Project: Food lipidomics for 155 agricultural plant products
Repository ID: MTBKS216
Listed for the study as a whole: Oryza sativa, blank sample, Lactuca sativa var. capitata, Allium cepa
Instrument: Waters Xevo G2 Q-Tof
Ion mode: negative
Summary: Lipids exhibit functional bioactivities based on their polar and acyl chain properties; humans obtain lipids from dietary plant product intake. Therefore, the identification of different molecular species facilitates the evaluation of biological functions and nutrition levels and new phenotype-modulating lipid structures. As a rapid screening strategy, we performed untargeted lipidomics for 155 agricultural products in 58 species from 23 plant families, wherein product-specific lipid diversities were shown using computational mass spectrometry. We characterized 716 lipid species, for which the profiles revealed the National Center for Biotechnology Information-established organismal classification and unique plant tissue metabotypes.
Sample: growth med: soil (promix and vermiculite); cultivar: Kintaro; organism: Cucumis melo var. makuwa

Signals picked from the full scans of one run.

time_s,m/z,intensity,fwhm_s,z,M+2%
509,693.452,7.4e2,7,1,-
509,673.476,2.6e2,3,-,-
509,195.811,4.9e2,5,-,-
509,219.842,3.1e2,2,-,-
510,255.816,3.6e2,1,-,-
510,146.964,3.3e2,2,-,-
511,106.042,2.5e2,1,-,-
511,107.025,2.4e2,2,-,-
511,134.036,3.2e2,5,-,-
511,733.453,2.6e2,2,-,-
511,150.063,2.9e2,2,-,-
511,144.883,4.4e2,3,-,-
511,187.939,2.2e2,3,-,-
512,130.037,3.0e2,2,-,-
512,840.589,2.7e2,2,-,-
512,954.522,3.5e2,1,-,-
513,142.885,2.8e2,3,-,-
513,937.523,4.3e2,2,-,-
513,199.796,3.1e2,2,-,-
513,694.463,2.9e2,4,-,-
513,938.541,3.0e2,1,-,-
513,221.843,2.9e2,1,-,-
514,123.057,3.6e2,4,-,-
514,231.932,2.9e2,1,-,-
514,299.207,5.2e2,3,-,-
514,696.471,2.9e2,5,-,-
514,136.052,2.1e2,2,-,-
515,195.813,6.0e2,2,-,-
515,732.453,2.8e2,3,-,-
515,101.933,2.2e2,5,-,-
515,146.967,3.1e2,3,-,-
515,952.523,2.0e2,2,-,-
516,699.493,2.3e2,4,-,-
516,159.977,3.0e2,1,-,-
516,320.722,2.6e2,4,-,-
516,937.536,5.3e2,3,1,29
517,322.716,2.9e2,5,-,-
517,734.456,2.4e2,2,-,-
517,673.478,3.2e2,2,-,-
517,221.849,2.3e2,3,-,-
